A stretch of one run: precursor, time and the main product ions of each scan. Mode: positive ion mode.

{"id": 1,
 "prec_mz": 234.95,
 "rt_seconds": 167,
 "masses": [234.95, 216.94, 218.94, 200.94, 78.11, 200.92, 230.92, 93.33, 139.83, 160.91, 221.92, 158.99, 165.91, 130.91, 162.91, 164.92, 180.92, 130.93, 179.01, 216.97, 152.93, 183.91, 212.94, 217.94, 154.51, 168.92, 198.93, 181.91],
 "heights": [100, 52, 32, 30, 28, 26, 25, 24, 23, 22, 22, 22, 22, 21, 21, 21, 21, 20, 20, 19, 17, 17, 17, 17, 16, 16, 15, 15]}

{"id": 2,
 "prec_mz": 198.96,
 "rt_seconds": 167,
 "masses": [140.96, 174.97, 138.95, 158.97, 156.96, 120.96, 122.95, 60.33, 126.44, 175.97, 170.12, 92.82, 122.26, 138.99, 134.95, 103.87, 180.95, 139.96, 176.98, 93.11, 161.96, 116.93, 168.96, 116.76, 198.96, 65.95, 74.32, 178.93],
 "heights": [100, 79, 67, 60, 52, 44, 34, 31, 29, 28, 27, 25, 25, 25, 24, 24, 22, 21, 21, 21, 21, 20, 20, 20, 19, 18, 18, 18]}

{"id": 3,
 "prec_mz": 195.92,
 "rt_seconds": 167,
 "masses": [156.96, 174.97, 138.95, 58.66, 163.97, 115.76, 139.95, 138.97, 145.95, 159.12, 160.91, 57.76, 120.95, 85.14, 175.00, 64.87, 134.94, 191.94, 90.30, 169.08, 138.86, 141.95, 95.88, 116.93, 119.78, 100.22, 48.56, 177.31],
 "heights": [100, 76, 45, 27, 27, 25, 25, 25, 24, 23, 23, 23, 23, 22, 22, 20, 20, 20, 19, 19, 19, 18, 17, 17, 17, 17, 16, 15]}

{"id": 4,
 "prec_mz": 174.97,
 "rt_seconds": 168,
 "masses": [156.96, 174.97, 138.96, 134.94, 133.98, 142.99, 104.76, 81.37, 124.98, 120.96, 124.99, 102.96, 162.97, 51.08, 125.47, 129.52, 91.57, 116.93, 172.99, 107.47, 157.96, 156.94, 128.93, 61.37, 139.95, 175.00, 70.64, 77.04],
 "heights": [100, 82, 36, 35, 24, 22, 21, 19, 19, 18, 18, 18, 18, 17, 17, 17, 17, 17, 17, 16, 16, 16, 15, 15, 15, 15, 14, 14]}

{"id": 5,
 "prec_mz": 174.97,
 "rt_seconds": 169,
 "masses": [138.95, 174.97, 156.96, 157.98, 157.96, 116.92, 155.98, 53.25, 49.07, 98.65, 137.86, 48.32, 171.96, 55.62, 75.42, 133.98, 152.94, 158.97, 120.48, 58.23, 66.89, 117.97, 77.12, 120.95, 146.96, 112.44, 138.50, 116.64],
 "heights": [100, 87, 70, 56, 44, 41, 32, 30, 28, 28, 28, 26, 26, 25, 25, 25, 25, 25, 24, 24, 24, 24, 23, 23, 23, 22, 21, 20]}

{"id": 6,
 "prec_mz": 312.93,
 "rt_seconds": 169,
 "masses": [258.90, 276.91, 260.90, 265.90, 155.92, 296.91, 223.95, 189.39, 245.88, 212.92, 270.93, 230.94, 91.28, 184.60, 272.88, 140.92, 203.92, 264.38, 299.91, 259.94, 178.89, 286.91, 234.90, 290.88, 297.90, 259.89, 274.93, 217.27],
 "heights": [100, 56, 47, 47, 46, 43, 42, 41, 41, 39, 38, 37, 36, 36, 36, 35, 34, 34, 32, 32, 31, 31, 30, 30, 30, 29, 29, 29]}

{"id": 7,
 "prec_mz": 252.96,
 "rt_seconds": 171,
 "masses": [234.95, 198.92, 216.94, 236.96, 252.95, 217.40, 230.41, 232.94, 95.29, 178.92, 172.96, 230.93, 64.06, 191.95, 75.47, 221.90, 174.99, 200.92, 211.63, 239.94, 212.94, 216.98, 158.97, 185.93, 195.08, 235.94, 158.92, 160.45],
 "heights": [100, 94, 54, 51, 51, 28, 28, 27, 27, 25, 24, 23, 22, 22, 22, 21, 21, 21, 21, 20, 20, 20, 19, 19, 19, 19, 18, 18]}

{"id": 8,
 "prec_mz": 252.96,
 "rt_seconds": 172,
 "masses": [234.95, 198.93, 216.94, 201.93, 236.95, 193.28, 198.97, 180.93, 95.32, 190.42, 199.92, 210.92, 217.44, 179.95, 111.87, 182.92, 193.95, 68.20, 103.23, 175.98, 194.91, 200.93, 209.92, 252.96, 186.92, 208.93, 212.92, 235.89],
 "heights": [100, 65, 55, 33, 31, 21, 20, 19, 19, 19, 19, 19, 19, 18, 18, 17, 17, 16, 16, 16, 16, 16, 16, 15, 15, 14, 14, 14]}

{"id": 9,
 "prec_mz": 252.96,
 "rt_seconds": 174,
 "masses": [234.95, 198.93, 235.95, 216.93, 180.92, 252.96, 52.34, 111.67, 208.92, 128.96, 172.97, 182.95, 248.93, 209.93, 218.93, 198.87, 194.91, 219.93, 137.10, 106.79, 209.91, 150.91, 213.12, 112.92, 168.92, 195.35, 156.98, 236.94],
 "heights": [100, 44, 41, 32, 32, 30, 20, 19, 18, 18, 17, 17, 17, 16, 15, 15, 15, 15, 14, 14, 14, 14, 14, 14, 14, 14, 13, 13]}

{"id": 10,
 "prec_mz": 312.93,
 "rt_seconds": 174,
 "masses": [294.91, 258.90, 276.91, 224.91, 300.40, 214.14, 161.46, 301.91, 162.35, 244.42, 158.12, 208.90, 291.90, 204.60, 261.94, 277.90, 294.51, 269.92, 294.95, 117.75, 198.94, 240.28, 270.42, 290.90, 272.88, 197.93, 249.07, 215.88],
 "heights": [100, 79, 64, 41, 36, 31, 30, 30, 28, 27, 27, 27, 26, 25, 25, 25, 24, 24, 24, 23, 23, 23, 23, 22, 21, 20, 20, 20]}

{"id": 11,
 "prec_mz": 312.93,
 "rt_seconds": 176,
 "masses": [294.92, 232.55, 276.91, 224.85, 242.93, 290.90, 258.90, 253.19, 291.90, 308.92, 265.41, 278.91, 286.90, 312.93, 277.91, 288.90, 276.95, 250.94, 263.91, 297.91, 173.90, 196.92, 152.23, 146.91, 262.92, 294.87, 127.89, 179.86],
 "heights": [100, 50, 40, 37, 35, 35, 33, 32, 31, 30, 29, 29, 29, 28, 27, 27, 25, 24, 24, 24, 23, 23, 22, 22, 22, 22, 20, 20]}

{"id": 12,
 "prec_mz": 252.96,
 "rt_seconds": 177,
 "masses": [234.95, 198.93, 216.94, 236.95, 218.94, 164.42, 174.98, 238.92, 155.59, 235.95, 204.93, 239.97, 180.92, 216.68, 137.96, 129.21, 229.91, 231.43, 123.76, 182.44, 139.41, 185.93, 200.91, 107.41, 167.92, 199.92, 124.61, 210.92],
 "heights": [100, 73, 36, 35, 27, 23, 21, 21, 20, 20, 20, 20, 19, 18, 18, 17, 17, 17, 16, 16, 16, 16, 16, 15, 15, 15, 14, 14]}

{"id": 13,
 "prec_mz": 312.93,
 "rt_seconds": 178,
 "masses": [258.89, 312.93, 276.91, 162.08, 294.92, 261.92, 85.20, 290.88, 296.91, 244.43, 152.95, 212.89, 232.45, 116.93, 259.90, 260.91, 272.54, 255.88, 269.38, 277.90, 278.91, 260.89, 277.92, 234.97, 273.89, 230.91, 174.89, 278.70],
 "heights": [100, 42, 36, 33, 32, 27, 26, 26, 26, 25, 24, 24, 23, 21, 21, 21, 21, 21, 21, 21, 21, 20, 20, 19, 19, 18, 18, 16]}

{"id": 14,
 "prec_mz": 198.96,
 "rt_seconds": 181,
 "masses": [116.93, 156.97, 138.95, 122.95, 118.94, 158.97, 174.98, 120.95, 133.98, 176.98, 161.97, 122.97, 45.22, 192.99, 48.76, 95.91, 148.94, 95.70, 191.94, 90.49, 150.95, 72.19, 113.96, 178.92, 152.95, 100.95, 194.99, 155.04],
 "heights": [100, 90, 88, 78, 66, 64, 54, 41, 40, 40, 38, 38, 37, 37, 36, 36, 36, 35, 35, 34, 34, 34, 34, 34, 33, 32, 32, 31]}

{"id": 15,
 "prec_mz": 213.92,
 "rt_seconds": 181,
 "masses": [133.98, 145.48, 106.96, 120.95, 134.98, 115.97, 88.95, 173.47, 154.96, 135.23, 125.47, 129.05, 134.47, 97.95, 170.92, 116.94, 124.97, 155.46, 164.05, 206.91, 134.50, 163.96, 142.98, 150.91, 198.01, 166.93, 174.97, 194.92],
 "heights": [100, 90, 81, 76, 50, 45, 44, 42, 41, 40, 39, 39, 39, 38, 37, 36, 35, 35, 35, 35, 34, 34, 33, 31, 31, 30, 29, 29]}

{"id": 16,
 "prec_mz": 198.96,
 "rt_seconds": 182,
 "masses": [174.98, 120.95, 138.95, 122.95, 176.98, 134.94, 140.96, 152.95, 156.96, 158.97, 139.96, 128.95, 157.96, 117.95, 154.18, 45.88, 106.99, 135.95, 142.96, 140.46, 53.44, 179.95, 198.93, 70.41, 73.84, 99.24, 143.40, 126.64],
 "heights": [100, 76, 71, 62, 56, 42, 41, 39, 36, 36, 35, 27, 27, 26, 26, 26, 26, 25, 25, 25, 24, 24, 23, 22, 21, 21, 21, 21]}

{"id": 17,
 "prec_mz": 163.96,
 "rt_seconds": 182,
 "masses": [124.97, 106.96, 137.45, 137.97, 133.98, 135.98, 154.95, 134.47, 89.95, 116.93, 115.97, 144.92, 152.96, 140.03, 125.02, 136.94, 156.96, 137.94],
 "heights": [100, 38, 24, 23, 19, 19, 18, 17, 17, 17, 16, 14, 13, 13, 7, 3, 3, 3]}

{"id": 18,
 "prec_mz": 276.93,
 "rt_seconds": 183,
 "masses": [234.95, 134.94, 218.94, 180.92, 233.92, 210.89, 194.91, 216.94, 200.91, 116.93, 158.92, 167.93, 59.95, 234.91, 236.95, 186.94, 134.96, 252.97, 218.89, 235.95, 244.41, 46.67, 212.92, 168.93, 130.15, 198.93, 235.98, 138.95],
 "heights": [100, 45, 37, 24, 24, 23, 22, 22, 21, 21, 21, 20, 20, 19, 18, 17, 17, 16, 16, 16, 16, 16, 16, 15, 14, 14, 14, 13]}

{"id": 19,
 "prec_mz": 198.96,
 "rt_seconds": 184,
 "masses": [174.97, 156.97, 140.96, 138.95, 138.96, 116.93, 175.97, 156.43, 177.00, 120.95, 96.02, 166.95, 126.95, 188.89, 63.80, 68.87, 124.73, 176.98, 76.17, 94.51, 146.97, 107.00, 89.61, 139.95, 163.97, 168.95, 137.40, 122.95],
 "heights": [100, 43, 32, 29, 29, 27, 25, 18, 18, 17, 17, 16, 16, 16, 15, 15, 15, 15, 14, 14, 14, 13, 13, 13, 13, 13, 12, 12]}

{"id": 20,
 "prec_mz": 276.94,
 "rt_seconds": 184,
 "masses": [216.94, 234.95, 198.94, 174.43, 207.89, 208.92, 206.96, 211.90, 200.93, 134.94, 162.94, 202.90, 215.91, 237.43, 57.77, 236.96, 154.94, 193.92, 141.10, 152.96, 114.34, 253.97, 170.96, 201.94, 212.92, 180.95, 180.91, 84.65],
 "heights": [100, 79, 65, 39, 37, 37, 36, 36, 36, 35, 35, 35, 35, 34, 33, 33, 32, 31, 30, 30, 29, 29, 28, 28, 27, 23, 17, 16]}

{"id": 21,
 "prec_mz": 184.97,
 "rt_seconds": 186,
 "masses": [133.98, 106.97, 124.97, 142.99, 97.96, 98.46, 134.41, 172.97, 144.98, 118.69, 125.48, 115.97, 103.06, 163.96, 91.22, 157.96, 156.96, 176.89, 107.46, 120.95, 78.00, 56.46, 132.96, 71.04, 174.98, 143.99, 108.02, 122.93],
 "heights": [100, 85, 77, 55, 49, 40, 35, 32, 31, 30, 28, 28, 27, 26, 25, 25, 24, 24, 23, 23, 22, 22, 22, 21, 21, 20, 19, 19]}

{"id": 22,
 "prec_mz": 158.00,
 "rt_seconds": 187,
 "masses": [133.98, 124.97, 106.96, 88.95, 115.98, 111.96, 116.94, 151.99, 97.96, 107.46, 152.95, 143.48, 134.48, 134.95, 138.95, 126.32, 127.17, 98.46, 142.98, 126.49, 154.96],
 "heights": [100, 65, 34, 33, 32, 31, 31, 31, 30, 28, 28, 28, 26, 26, 26, 16, 13, 12, 12, 8, 6]}

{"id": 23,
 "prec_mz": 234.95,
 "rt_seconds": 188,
 "masses": [234.95, 216.94, 200.92, 223.94, 198.93, 180.92, 129.88, 120.96, 191.94, 219.91, 122.95, 195.02, 165.89, 183.90, 95.37, 100.96, 164.92, 190.92, 174.98, 234.98, 104.96, 61.40, 118.92, 160.91, 168.93, 193.94, 199.92, 232.97],
 "heights": [100, 61, 50, 44, 39, 36, 34, 33, 32, 32, 32, 32, 31, 31, 30, 30, 30, 30, 29, 29, 28, 27, 26, 26, 26, 26, 26, 26]}

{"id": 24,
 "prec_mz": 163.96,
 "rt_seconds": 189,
 "masses": [124.97, 116.93, 97.96, 133.98, 127.22, 135.01, 115.97, 120.96, 152.95, 106.96, 134.94, 88.96, 115.99, 138.95, 116.02],
 "heights": [100, 57, 41, 39, 38, 38, 37, 33, 32, 31, 25, 12, 8, 8, 6]}

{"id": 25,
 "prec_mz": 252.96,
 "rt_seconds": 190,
 "masses": [234.95, 216.94, 198.93, 252.96, 217.93, 175.91, 236.95, 54.22, 149.91, 139.96, 232.94, 87.52, 181.93, 67.42, 203.92, 74.04, 163.97, 172.48, 125.94, 230.92, 200.93, 235.13, 236.86, 112.93, 156.98, 199.93, 89.95, 201.92],
 "heights": [100, 83, 82, 40, 32, 28, 28, 26, 26, 25, 25, 23, 23, 23, 23, 22, 22, 22, 22, 22, 21, 21, 21, 21, 21, 21, 20, 20]}

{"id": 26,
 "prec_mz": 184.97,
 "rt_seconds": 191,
 "masses": [124.97, 115.97, 133.98, 134.94, 138.96, 97.96, 106.96, 142.98, 88.96, 172.97, 105.94, 118.94, 176.98, 120.95, 139.96, 173.47, 98.96, 127.94, 134.98, 144.98, 125.96, 135.48, 115.99, 116.93, 55.74, 96.99, 174.97, 101.95],
 "heights": [100, 82, 58, 49, 46, 46, 35, 35, 32, 31, 30, 30, 30, 29, 29, 29, 27, 27, 27, 27, 26, 26, 25, 25, 25, 23, 23, 22]}

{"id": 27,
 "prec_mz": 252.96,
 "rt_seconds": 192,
 "masses": [234.95, 198.93, 216.94, 199.92, 177.91, 181.66, 204.41, 98.33, 236.94, 218.95, 135.11, 171.07, 46.27, 163.96, 191.94, 172.91, 180.92, 235.95, 97.68, 156.97, 223.15, 69.72, 200.96, 182.93, 212.94, 217.94, 69.18, 194.94],
 "heights": [100, 97, 49, 38, 28, 26, 24, 24, 24, 22, 22, 22, 21, 20, 20, 20, 20, 20, 19, 19, 19, 18, 18, 18, 18, 17, 17, 17]}

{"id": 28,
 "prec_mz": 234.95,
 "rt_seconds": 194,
 "masses": [234.95, 180.92, 168.93, 132.90, 216.94, 165.60, 187.45, 133.97, 198.92, 191.93, 200.95, 169.93, 192.96, 104.96, 161.97, 162.91, 158.76, 166.93, 218.93, 146.93, 51.02, 138.96, 140.23, 150.92, 199.92, 162.96, 56.30, 57.49],
 "heights": [100, 54, 54, 47, 47, 42, 42, 41, 37, 36, 35, 35, 35, 34, 33, 32, 31, 31, 31, 30, 30, 30, 30, 30, 29, 28, 28, 28]}

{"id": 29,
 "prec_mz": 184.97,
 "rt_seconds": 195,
 "masses": [133.98, 124.97, 134.48, 142.98, 120.96, 172.97, 106.96, 138.95, 135.00, 174.98, 88.95, 97.96, 116.93, 156.97, 138.96, 118.93, 125.47, 115.97, 158.98, 165.96, 146.95, 163.96, 128.44, 158.96, 94.90, 176.99, 134.19, 134.78],
 "heights": [100, 69, 67, 56, 42, 41, 39, 38, 37, 34, 32, 32, 30, 30, 29, 28, 28, 28, 28, 28, 26, 23, 17, 16, 14, 13, 12, 11]}

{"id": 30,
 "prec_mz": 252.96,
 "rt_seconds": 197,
 "masses": [234.95, 198.92, 216.94, 199.93, 236.94, 208.92, 236.97, 194.92, 186.40, 252.96, 96.42, 107.57, 58.58, 239.93, 200.93, 93.38, 201.45, 178.92, 218.95, 114.61, 140.91, 214.97, 176.39, 174.99, 215.93, 152.96, 166.93, 221.92],
 "heights": [100, 84, 62, 55, 41, 39, 38, 38, 34, 31, 29, 29, 28, 28, 28, 26, 26, 26, 26, 25, 25, 25, 25, 24, 24, 23, 23, 23]}

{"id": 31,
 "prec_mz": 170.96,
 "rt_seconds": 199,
 "masses": [116.93, 116.47, 142.99, 124.97, 163.97, 118.92, 143.49, 152.95, 59.69, 134.94, 133.99, 55.10, 138.95, 148.02, 51.38, 132.01, 170.96, 143.09],
 "heights": [100, 65, 62, 56, 56, 51, 48, 48, 47, 47, 41, 40, 40, 40, 38, 38, 38, 15]}

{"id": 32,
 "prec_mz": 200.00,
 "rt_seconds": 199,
 "masses": [174.97, 156.97, 158.97, 122.95, 120.95, 140.96, 150.96, 157.96, 138.96, 176.97, 144.97, 175.00, 139.95, 168.98, 57.58, 176.98, 195.98, 113.96, 138.95, 185.45, 159.97, 134.94, 166.95, 190.90, 107.09, 166.97, 110.12, 161.90],
 "heights": [100, 76, 60, 58, 54, 53, 52, 51, 48, 42, 40, 36, 33, 33, 32, 32, 32, 30, 28, 28, 27, 27, 27, 27, 26, 25, 24, 24]}

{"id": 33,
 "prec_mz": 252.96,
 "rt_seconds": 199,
 "masses": [234.95, 216.94, 198.93, 252.96, 200.93, 180.92, 158.92, 165.49, 118.06, 192.94, 248.94, 87.75, 217.92, 215.21, 234.53, 208.92, 214.96, 228.91, 190.04, 218.94, 217.96, 133.38, 216.80, 167.96, 201.92, 235.96, 138.92, 240.41],
 "heights": [100, 65, 64, 50, 40, 26, 24, 23, 22, 22, 22, 21, 21, 20, 20, 19, 19, 18, 18, 18, 17, 16, 16, 16, 16, 16, 15, 15]}

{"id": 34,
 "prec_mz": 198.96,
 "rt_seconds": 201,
 "masses": [176.98, 174.97, 156.96, 138.95, 122.95, 158.97, 120.95, 134.94, 156.69, 115.96, 162.14, 131.98, 157.97, 139.97, 154.09, 104.77, 60.96, 152.43, 176.90, 87.27, 116.93, 119.33, 107.57, 131.71, 124.99, 80.05, 168.93, 118.92],
 "heights": [100, 93, 91, 88, 61, 30, 30, 28, 27, 26, 24, 22, 22, 21, 21, 20, 20, 19, 19, 19, 18, 18, 18, 18, 18, 17, 17, 17]}

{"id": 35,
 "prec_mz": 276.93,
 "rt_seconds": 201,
 "masses": [234.95, 213.98, 232.93, 116.93, 150.92, 198.96, 134.94, 144.93, 237.94, 64.23, 235.94, 66.39, 216.94, 236.94, 153.97, 230.93, 181.91, 217.93, 260.96, 168.97, 230.96, 178.91, 199.92, 227.10, 200.93, 162.94, 212.92, 263.78],
 "heights": [100, 31, 28, 26, 24, 24, 23, 23, 23, 22, 22, 21, 21, 19, 19, 19, 18, 18, 18, 17, 17, 16, 16, 16, 16, 15, 15, 13]}

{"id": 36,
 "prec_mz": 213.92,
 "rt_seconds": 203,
 "masses": [133.98, 116.47, 106.96, 172.97, 192.98, 133.43, 134.94, 137.45, 145.92, 150.96, 98.95, 134.11, 142.98, 115.98, 138.97, 174.98, 115.97, 116.98, 125.97, 202.93, 142.96, 125.47, 199.10, 106.95, 122.95, 103.69, 137.04, 147.61],
 "heights": [100, 71, 67, 44, 39, 39, 38, 38, 38, 38, 37, 37, 37, 36, 36, 36, 35, 35, 35, 35, 34, 33, 33, 32, 31, 31, 31, 31]}

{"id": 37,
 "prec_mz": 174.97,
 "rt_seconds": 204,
 "masses": [174.97, 120.96, 156.96, 138.96, 136.95, 133.98, 138.12, 155.97, 124.98, 63.20, 152.95, 163.96, 48.25, 107.68, 157.96, 137.98, 158.96, 140.96, 152.98, 122.95, 128.44, 173.08, 116.92, 134.94, 173.47, 161.24, 139.21],
 "heights": [100, 42, 41, 40, 32, 29, 27, 26, 25, 24, 23, 23, 22, 22, 22, 21, 21, 20, 20, 19, 19, 19, 17, 17, 13, 12, 7]}

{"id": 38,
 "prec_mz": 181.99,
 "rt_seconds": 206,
 "masses": [133.98, 126.47, 138.95, 55.81, 88.95, 100.94, 115.97, 116.93, 56.64, 98.00, 98.97, 162.98, 142.98, 173.47, 122.94, 134.94, 152.96, 124.97, 106.96, 132.80, 159.99, 170.82, 134.47, 98.94, 145.95, 64.55, 136.93, 174.98],
 "heights": [100, 25, 25, 24, 24, 24, 24, 24, 23, 23, 23, 22, 21, 21, 20, 20, 20, 20, 20, 20, 19, 19, 18, 17, 17, 16, 15, 15]}

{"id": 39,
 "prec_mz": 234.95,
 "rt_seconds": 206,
 "masses": [234.95, 208.92, 198.93, 216.94, 180.92, 160.91, 168.92, 182.91, 210.92, 146.16, 165.91, 78.34, 116.94, 212.91, 164.96, 217.94, 122.97, 53.09, 134.86, 159.62, 192.96, 132.90, 84.96, 134.98, 174.90, 186.93, 145.94, 181.97],
 "heights": [100, 67, 60, 59, 54, 51, 47, 44, 41, 37, 34, 31, 30, 30, 29, 29, 29, 28, 28, 28, 28, 27, 26, 26, 26, 26, 26, 26]}

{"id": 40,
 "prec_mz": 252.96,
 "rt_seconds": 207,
 "masses": [234.95, 216.94, 198.93, 200.93, 208.42, 217.95, 200.95, 199.92, 54.79, 176.91, 88.37, 132.90, 226.63, 184.93, 234.99, 149.91, 238.92, 239.93, 78.01, 208.93, 97.29, 140.92, 120.95, 252.97, 76.70, 212.94, 215.96, 91.53],
 "heights": [100, 88, 88, 56, 37, 35, 34, 34, 33, 33, 30, 30, 30, 29, 29, 28, 28, 28, 27, 27, 26, 26, 26, 26, 25, 24, 24, 24]}

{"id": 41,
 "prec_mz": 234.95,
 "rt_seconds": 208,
 "masses": [198.93, 234.95, 138.97, 180.92, 216.94, 138.10, 152.93, 131.95, 48.59, 185.84, 222.94, 60.96, 196.55, 191.94, 203.91, 132.92, 111.59, 221.92, 230.93, 144.97, 103.22, 168.93, 140.91, 128.32, 132.90, 134.16, 173.93, 174.99],
 "heights": [100, 77, 61, 58, 50, 39, 39, 37, 35, 35, 35, 34, 34, 34, 34, 31, 30, 30, 29, 28, 28, 28, 27, 26, 26, 26, 26, 26]}

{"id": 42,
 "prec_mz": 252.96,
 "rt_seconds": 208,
 "masses": [198.93, 234.95, 216.94, 180.92, 108.48, 239.95, 233.94, 115.57, 155.98, 200.91, 155.82, 182.42, 185.93, 144.25, 212.92, 208.93, 95.12, 181.92, 217.93, 236.94, 236.96, 59.15, 252.96, 200.93, 97.00, 224.92, 72.86, 89.30],
 "heights": [100, 92, 51, 31, 25, 23, 21, 20, 20, 20, 20, 20, 20, 18, 18, 17, 17, 16, 16, 16, 16, 15, 15, 15, 15, 15, 14, 14]}

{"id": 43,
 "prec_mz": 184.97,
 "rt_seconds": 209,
 "masses": [133.98, 124.97, 115.97, 142.98, 156.96, 120.95, 135.98, 98.46, 143.48, 106.96, 152.95, 62.77, 163.95, 146.96, 142.92, 118.94, 163.97, 88.95, 124.94, 134.31, 164.95, 138.96, 127.97, 169.02, 97.95, 97.96, 134.94, 154.96],
 "heights": [100, 78, 57, 42, 36, 33, 33, 30, 29, 28, 28, 27, 26, 25, 25, 24, 24, 24, 24, 24, 24, 23, 22, 22, 21, 21, 20, 20]}

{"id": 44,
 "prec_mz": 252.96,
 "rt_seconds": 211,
 "masses": [234.95, 216.94, 199.92, 180.92, 198.93, 231.02, 234.99, 185.93, 200.91, 187.98, 198.67, 236.94, 208.92, 82.83, 139.96, 165.90, 166.23, 231.43, 137.96, 219.93, 235.95, 210.96, 236.91, 252.95, 205.41, 222.40, 75.64, 183.91],
 "heights": [100, 68, 59, 38, 35, 26, 24, 23, 23, 22, 22, 21, 20, 19, 19, 19, 19, 19, 18, 18, 18, 17, 17, 17, 16, 16, 16, 15]}

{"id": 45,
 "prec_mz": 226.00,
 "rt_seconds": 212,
 "masses": [120.95, 202.96, 138.96, 162.53, 60.90, 64.14, 104.96, 212.94, 171.01, 143.93, 200.94, 174.99, 156.96, 133.47, 172.90, 184.96, 48.82, 170.96, 203.93, 79.91, 171.65, 83.87, 184.80, 191.94, 74.12, 183.02, 182.93, 201.94],
 "heights": [100, 37, 33, 32, 32, 29, 29, 29, 29, 27, 27, 27, 25, 24, 24, 21, 20, 20, 20, 19, 19, 18, 17, 17, 14, 14, 9, 6]}

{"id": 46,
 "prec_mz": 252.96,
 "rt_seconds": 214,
 "masses": [234.95, 198.93, 216.94, 200.93, 198.90, 252.96, 208.92, 163.94, 240.44, 127.01, 189.43, 217.93, 218.92, 85.09, 228.87, 81.69, 180.92, 197.39, 115.06, 204.96, 211.48, 100.99, 133.12, 218.94, 138.96, 124.93, 195.93, 140.21],
 "heights": [100, 79, 49, 42, 38, 26, 25, 23, 22, 21, 19, 19, 19, 19, 19, 18, 18, 18, 18, 17, 17, 17, 17, 17, 16, 16, 16, 15]}

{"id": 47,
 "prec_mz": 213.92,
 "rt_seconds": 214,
 "masses": [133.98, 156.96, 125.48, 135.98, 64.33, 173.47, 116.47, 125.97, 124.97, 115.97, 134.94, 142.99, 106.96, 183.10, 198.93, 136.95, 107.46, 152.96, 154.96, 116.93, 163.85, 165.90, 174.97, 180.22, 182.94, 108.96, 97.96, 156.45],
 "heights": [100, 63, 35, 32, 31, 29, 28, 28, 28, 27, 27, 27, 27, 27, 27, 26, 26, 26, 26, 25, 25, 25, 24, 24, 24, 23, 23, 22]}

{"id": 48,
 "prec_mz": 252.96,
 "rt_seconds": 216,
 "masses": [234.95, 198.93, 216.94, 252.95, 181.92, 199.92, 201.92, 138.97, 230.95, 114.39, 99.89, 132.90, 116.11, 164.92, 207.89, 182.92, 53.15, 217.94, 235.95, 154.95, 198.47, 76.23, 64.37, 107.79, 208.93, 236.94, 83.79, 127.31],
 "heights": [100, 49, 42, 28, 24, 20, 20, 19, 19, 17, 17, 16, 15, 15, 14, 14, 13, 13, 13, 13, 13, 13, 12, 12, 12, 12, 12, 12]}

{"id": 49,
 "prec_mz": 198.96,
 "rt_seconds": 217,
 "masses": [138.96, 120.95, 156.96, 174.98, 140.96, 158.97, 175.98, 175.01, 194.99, 122.95, 128.92, 159.97, 170.98, 176.97, 58.93, 139.95, 116.93, 183.67, 107.05, 157.96, 143.94, 189.92, 131.99, 160.53, 123.95, 134.94, 142.96, 118.92],
 "heights": [100, 87, 66, 63, 50, 50, 35, 32, 29, 28, 27, 27, 25, 25, 24, 24, 21, 20, 20, 20, 19, 19, 19, 19, 18, 18, 18, 17]}

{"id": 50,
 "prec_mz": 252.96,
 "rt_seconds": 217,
 "masses": [234.95, 198.93, 216.94, 217.94, 231.92, 188.35, 165.90, 234.72, 182.10, 194.93, 154.09, 149.92, 216.97, 167.19, 236.95, 106.60, 164.67, 185.92, 218.93, 145.05, 232.86, 189.91, 45.25, 238.92, 252.95, 208.93, 198.83, 57.11],
 "heights": [100, 60, 48, 42, 24, 22, 22, 22, 21, 21, 21, 20, 20, 20, 20, 20, 20, 20, 20, 19, 19, 19, 18, 18, 18, 18, 17, 16]}

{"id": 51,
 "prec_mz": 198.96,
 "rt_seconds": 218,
 "masses": [122.95, 156.96, 158.97, 176.98, 175.97, 174.98, 138.96, 78.66, 137.02, 116.93, 82.76, 157.99, 152.95, 95.45, 49.39, 153.97, 184.94, 139.98, 148.94, 166.95, 168.96, 123.09, 111.37, 139.96, 134.94, 169.08, 101.68, 119.07],
 "heights": [100, 81, 64, 61, 52, 43, 39, 38, 37, 36, 35, 35, 34, 33, 32, 30, 30, 28, 28, 28, 28, 28, 27, 27, 26, 26, 25, 25]}

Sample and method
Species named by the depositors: Actinomyces
Mass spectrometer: maXis
Title: ICBG Stuffs Upload
